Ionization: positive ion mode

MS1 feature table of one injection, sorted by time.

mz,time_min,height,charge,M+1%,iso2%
322.286,15.83,4.3e1,-,-,-
639.632,15.83,4.0e1,-,-,-
598.497,15.84,1.2e2,-,-,-
635.585,15.84,7.7e1,-,-,-
422.352,15.84,7.4e1,-,-,-
442.416,15.84,5.3e1,-,-,-
217.100,15.84,4.7e1,-,-,-
341.273,15.84,4.2e1,-,-,-
533.451,15.85,1.2e2,-,-,-
470.445,15.85,9.6e1,-,-,-
621.584,15.85,8.3e1,-,-,-
433.330,15.85,7.0e1,-,-,-
597.578,15.85,6.4e1,-,-,-
688.627,15.85,6.0e1,-,-,-
666.645,15.85,5.8e1,-,-,-
583.575,15.85,5.2e1,-,-,-
744.549,15.85,4.7e1,-,-,-
249.179,15.85,4.3e1,-,-,-
466.411,15.86,1.4e2,-,-,-
622.587,15.86,1.4e2,-,-,-
615.493,15.86,1.3e2,-,-,-
630.560,15.86,1.2e2,-,-,-
497.463,15.86,1.0e2,-,-,-
479.413,15.86,9.8e1,-,-,-
484.471,15.86,9.3e1,1,50,-
503.407,15.86,8.7e1,-,-,-
543.420,15.86,8.3e1,-,-,-
456.433,15.86,7.4e1,-,-,-
686.613,15.86,6.7e1,-,-,-
528.523,15.86,5.8e1,-,-,-
541.407,15.86,5.7e1,-,-,-
678.221,15.86,5.2e1,-,-,-
660.456,15.86,5.1e1,-,-,-
455.418,15.86,4.8e1,-,-,-
471.455,15.86,3.9e1,-,-,-
731.537,15.86,3.5e1,-,-,-
504.428,15.86,1.4e2,-,-,-
438.372,15.86,1.2e2,-,-,-
468.435,15.86,1.1e2,-,-,-
366.303,15.86,8.9e1,-,-,-
476.395,15.86,8.7e1,-,-,-
475.376,15.86,8.1e1,-,-,-
448.356,15.86,7.0e1,-,-,-
698.579,15.86,6.9e1,-,-,-
678.653,15.86,6.0e1,-,-,-
712.621,15.86,4.5e1,-,-,-
532.381,15.87,9.3e1,-,-,-
488.392,15.87,8.8e1,-,-,-
674.617,15.87,8.1e1,-,-,-
453.395,15.87,7.9e1,-,-,-
473.351,15.87,7.6e1,-,-,-
623.600,15.87,7.2e1,-,-,-
394.333,15.87,6.8e1,-,-,-
542.539,15.87,6.4e1,-,-,-
149.023,15.87,5.7e1,-,-,-
145.954,15.87,5.5e1,-,-,-
583.457,15.87,5.5e1,-,-,-
377.285,15.87,5.1e1,-,-,-
790.560,15.87,5.0e1,-,-,-
336.286,15.87,5.0e1,-,-,-
141.955,15.87,3.9e1,-,-,-
286.899,15.87,3.3e1,-,-,-
102.071,15.87,3.3e1,-,-,-
147.935,15.87,3.1e1,-,-,-
468.359,15.88,7.8e1,-,-,-
670.577,15.88,7.6e1,-,-,-
443.314,15.88,7.4e1,-,-,-
499.482,15.88,7.3e1,-,-,-
363.253,15.88,6.8e1,-,-,-
500.487,15.88,6.5e1,-,-,-
408.339,15.88,6.0e1,-,-,-
426.386,15.88,5.4e1,-,-,-
429.301,15.88,5.3e1,-,-,-
444.325,15.88,4.7e1,-,-,-
375.252,15.88,4.5e1,-,-,-
102.090,15.88,4.3e1,-,-,-
747.535,15.88,4.1e1,-,-,-
430.310,15.88,3.3e1,-,-,-
636.601,15.89,1.4e2,1,54,-
608.581,15.89,1.4e2,-,-,-
629.541,15.89,7.3e1,-,-,-
631.568,15.89,6.1e1,-,-,-
700.641,15.89,5.4e1,-,-,-
282.266,15.89,4.5e1,-,-,-
412.354,15.89,4.4e1,-,-,-
417.287,15.89,3.4e1,-,-,-
484.465,15.90,1.3e2,-,-,-
542.412,15.90,1.2e2,-,-,-
485.362,15.90,1.0e2,-,-,-
441.343,15.90,1.0e2,-,-,-
676.620,15.90,9.2e1,1,61,-
502.409,15.90,8.4e1,-,-,-
633.571,15.90,7.9e1,-,-,-
273.164,15.90,6.5e1,-,-,-
678.234,15.90,4.0e1,-,-,-
834.600,15.90,3.7e1,-,-,-
582.562,15.91,1.3e2,-,-,-
498.380,15.91,1.1e2,-,-,-
519.440,15.91,1.0e2,-,-,-
557.436,15.91,1.0e2,-,-,-
